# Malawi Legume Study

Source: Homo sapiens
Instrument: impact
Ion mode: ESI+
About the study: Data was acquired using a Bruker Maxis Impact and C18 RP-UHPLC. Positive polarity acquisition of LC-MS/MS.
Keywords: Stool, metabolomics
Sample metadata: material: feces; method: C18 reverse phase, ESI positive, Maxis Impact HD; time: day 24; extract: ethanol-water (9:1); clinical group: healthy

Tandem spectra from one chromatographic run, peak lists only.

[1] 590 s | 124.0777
{"peaks": [[83.0595, 100], [107.0589, 57], [121.9647, 29]]}

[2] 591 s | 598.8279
{"peaks": [[90.9755, 63], [91.9811, 11], [100.9606, 10], [106.1185, 8], [158.9624, 38], [159.9670, 7], [179.0273, 8], [200.9478, 11], [201.0469, 7], [209.0770, 7], [226.9509, 100], [227.9545, 7], [249.8734, 10], [256.9574, 6], [258.8935, 12], [268.8832, 7], [268.9693, 6], [284.8135, 11], [294.9441, 39], [326.8979, 11], [346.9749, 6], [362.9283, 78], [363.8920, 7], [363.9343, 10], [364.9283, 8], [368.9842, 10], [399.3120, 8], [416.9554, 7], [431.9167, 6], [433.9294, 7], [530.8458, 8], [552.0134, 7], [554.9548, 6], [555.8882, 6], [557.5076, 8], [596.5714, 7]]}

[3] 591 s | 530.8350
{"peaks": [[90.9742, 12], [92.9824, 4], [158.9635, 43], [159.9622, 3], [173.0491, 4], [226.9535, 100], [256.9737, 3], [263.9604, 4], [291.9734, 4], [294.9357, 3], [326.8745, 3], [331.2689, 4], [392.8991, 4], [394.8862, 6], [462.8410, 4], [464.9752, 3], [467.9804, 3], [486.9594, 3], [528.1586, 4]]}

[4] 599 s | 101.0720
{"peaks": [[100.0745, 6], [100.1118, 10], [101.0708, 100], [101.1133, 3]]}

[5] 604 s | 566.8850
{"peaks": [[82.9430, 5], [90.9743, 11], [106.9720, 6], [132.9932, 5], [140.0643, 6], [158.9623, 26], [191.0120, 5], [226.9500, 100], [241.2700, 4], [267.2454, 4], [276.9441, 4], [282.2547, 7], [292.9680, 6], [294.9370, 7], [295.8742, 6], [307.1153, 8], [310.2994, 7], [311.3207, 4], [318.8754, 9], [362.9332, 23], [363.2092, 6], [363.9259, 14], [369.1657, 5], [383.1865, 4], [430.9117, 15], [432.8194, 6], [436.9797, 5], [447.2887, 5], [452.9253, 5], [453.0356, 5], [498.9666, 4], [501.0183, 5], [536.9482, 7], [563.3826, 6], [564.5963, 10], [564.6447, 6]]}

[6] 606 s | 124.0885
{"peaks": [[83.0606, 1], [102.9554, 1], [124.0867, 100]]}

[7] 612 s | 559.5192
{"peaks": [[90.9758, 44], [119.0869, 5], [120.9841, 5], [129.0579, 5], [158.9718, 7], [190.9633, 6], [195.9659, 5], [208.8995, 5], [216.9315, 18], [218.9146, 6], [223.9529, 8], [226.8913, 5], [226.9487, 45], [235.9710, 5], [252.8761, 9], [256.9594, 5], [285.1351, 6], [286.0349, 6], [286.9702, 5], [323.9307, 5], [326.9385, 5], [352.8823, 10], [356.8469, 9], [359.0669, 5], [362.8601, 6], [370.9743, 5], [422.8998, 5], [430.7669, 11], [450.9693, 9], [497.4484, 5], [507.8519, 5], [513.1347, 6], [515.3218, 7], [516.3290, 7], [519.4044, 8], [559.5162, 100]]}

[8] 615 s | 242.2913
{"peaks": [[85.1013, 100], [90.9741, 33], [107.9665, 51], [211.1077, 19]]}

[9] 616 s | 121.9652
{"peaks": [[120.9629, 3], [121.9657, 100], [122.0710, 7], [122.0876, 3]]}

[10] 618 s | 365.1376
{"peaks": [[90.9759, 63], [135.0029, 4], [158.9224, 6], [158.9629, 56], [176.9740, 3], [226.9510, 100], [227.9604, 4], [229.0043, 4], [230.9803, 5], [241.0479, 5], [276.2660, 3], [294.9379, 4], [300.0900, 4], [324.3291, 4], [363.2058, 4], [365.1349, 43]]}

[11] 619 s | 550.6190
{"peaks": [[122.9986, 15], [158.9636, 19], [159.0357, 10], [170.0067, 12], [189.0471, 12], [203.0026, 16], [208.8889, 11], [226.9490, 20], [230.0037, 12], [276.8529, 10], [296.2482, 13], [298.2348, 10], [298.3478, 100], [299.3518, 21], [313.2843, 11], [326.3367, 16], [331.9410, 10], [332.8777, 21], [345.2365, 11], [385.2322, 13], [415.0038, 18], [415.0406, 15], [417.1205, 17], [427.2804, 23], [466.9701, 14], [481.2037, 13], [481.2413, 11], [507.0172, 14], [511.5147, 10], [516.2821, 16], [545.9300, 11], [546.5622, 10], [547.4054, 11], [548.0005, 10], [548.3819, 18], [548.6186, 14]]}

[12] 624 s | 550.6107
{"peaks": [[90.9750, 43], [106.9637, 12], [107.9675, 11], [140.9700, 15], [158.9611, 13], [172.9889, 17], [184.8947, 14], [216.9263, 23], [233.1696, 11], [236.2447, 12], [243.9435, 14], [244.9832, 12], [245.1749, 14], [261.7362, 21], [276.0349, 12], [282.9816, 12], [296.3318, 22], [298.3498, 100], [299.3114, 14], [299.3401, 10], [300.3550, 10], [301.1118, 11], [312.9644, 12], [340.2488, 20], [364.8836, 11], [377.8917, 12], [379.2104, 15], [379.9116, 12], [387.1256, 12], [390.7217, 12], [484.9306, 12], [507.0305, 13], [530.5351, 12], [542.0783, 11], [547.2935, 15], [548.5545, 23]]}

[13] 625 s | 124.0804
{"peaks": [[83.0610, 100]]}

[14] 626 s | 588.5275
{"peaks": [[90.9766, 27], [123.0414, 31], [134.9973, 29], [144.9987, 24], [158.9645, 38], [195.1045, 25], [216.9001, 27], [216.9279, 29], [226.9502, 100], [268.9376, 23], [310.1345, 29], [318.8456, 29], [323.1444, 27], [326.9286, 27], [329.2348, 23], [350.9966, 42], [352.8945, 77], [382.9822, 23], [386.9915, 51], [391.8843, 25], [392.9913, 35], [393.9691, 37], [402.9618, 43], [411.2784, 23], [420.8806, 25], [423.0332, 23], [453.0338, 33], [453.9534, 31], [519.9957, 24], [521.1669, 25], [541.2489, 24], [561.5219, 31], [581.1385, 24], [585.3758, 35], [586.9233, 25], [586.9659, 30]]}

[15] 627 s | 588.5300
{"peaks": [[90.9688, 26], [132.9865, 33], [158.9634, 54], [213.9191, 26], [216.9200, 43], [218.9206, 24], [226.9448, 53], [252.9708, 20], [285.0333, 17], [294.9447, 18], [297.1495, 29], [299.9673, 18], [315.1897, 19], [316.9672, 19], [333.1657, 17], [352.8076, 33], [352.8916, 100], [383.0775, 22], [383.1088, 20], [389.9011, 17], [402.6731, 23], [408.2966, 18], [443.0835, 18], [450.9846, 33], [454.9699, 25], [469.0111, 27], [475.3434, 23], [475.9794, 29], [492.9950, 19], [494.9035, 17], [522.9673, 23], [544.9717, 19], [577.2687, 20], [585.5225, 23], [586.1940, 23], [586.5336, 29]]}

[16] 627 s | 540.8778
{"peaks": [[83.0832, 5], [95.0868, 6], [123.1149, 4], [135.0034, 7], [148.9356, 5], [158.9640, 9], [165.0925, 6], [166.0889, 5], [200.9561, 10], [226.9518, 8], [240.9726, 5], [259.0108, 5], [270.9830, 9], [281.2928, 14], [282.2785, 100], [283.2795, 44], [299.3044, 19], [300.3047, 8], [312.8440, 5], [336.8846, 6], [336.9306, 16], [336.9715, 7], [341.0218, 8], [354.4118, 5], [359.8929, 6], [372.9655, 5], [404.9149, 15], [411.1408, 6], [411.2586, 5], [448.9004, 6], [496.9894, 5], [537.4830, 8], [537.5357, 27], [538.1437, 5], [538.3428, 9], [538.5414, 51]]}

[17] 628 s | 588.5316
{"peaks": [[80.9455, 3], [90.9753, 2], [135.0022, 3], [158.9672, 4], [170.0123, 3], [172.1786, 4], [179.0275, 3], [204.0324, 2], [216.9198, 8], [226.9482, 12], [232.9814, 3], [252.8748, 3], [256.9097, 3], [257.0938, 2], [269.1399, 4], [295.9510, 2], [315.1815, 4], [317.1393, 2], [325.3311, 3], [328.9384, 3], [338.0098, 3], [354.8960, 3], [359.2034, 3], [361.2391, 2], [379.9653, 3], [386.9721, 4], [430.9418, 3], [451.0287, 3], [454.9458, 4], [518.9835, 4], [540.9254, 3], [566.0143, 2], [586.4028, 3], [586.8663, 3], [586.9769, 5], [588.5294, 100]]}

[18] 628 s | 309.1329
{"peaks": [[90.9743, 20], [129.0657, 11], [139.0862, 7], [158.0965, 7], [158.9645, 6], [163.0504, 5], [172.0387, 6], [172.9801, 12], [174.0175, 6], [175.0336, 6], [240.9710, 19], [241.0060, 10], [241.0349, 5], [264.0845, 5], [307.1596, 8], [307.2001, 6], [309.1284, 100]]}

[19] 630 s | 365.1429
{"peaks": [[90.9763, 100], [112.0121, 4], [158.9373, 6], [158.9635, 92], [159.9752, 5], [161.0249, 5], [169.0581, 6], [184.8903, 7], [204.9356, 7], [212.9260, 4], [218.0488, 4], [226.9509, 96], [227.0314, 5], [227.9542, 10], [232.0895, 6], [236.9983, 6], [294.9428, 5], [299.0691, 8], [305.1450, 4], [307.1421, 4], [307.7583, 7], [329.1756, 5], [363.2196, 6]]}

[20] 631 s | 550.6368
{"peaks": [[90.9760, 1], [107.9696, 1], [145.9620, 1], [152.0074, 1], [158.9699, 1], [213.0064, 1], [216.9227, 2], [226.9049, 1], [226.9559, 3], [243.9443, 1], [257.0381, 1], [265.2723, 1], [276.0518, 2], [291.1598, 2], [296.3309, 2], [298.3465, 13], [310.0854, 2], [314.9861, 2], [316.2008, 1], [331.9472, 1], [345.2384, 3], [348.9361, 1], [367.1852, 2], [368.2863, 2], [383.1808, 1], [383.9765, 1], [401.9769, 1], [438.4604, 2], [473.2762, 1], [481.2135, 1], [547.3420, 1], [547.3832, 1], [547.8625, 1], [548.3640, 2], [548.6113, 2], [550.6292, 100]]}
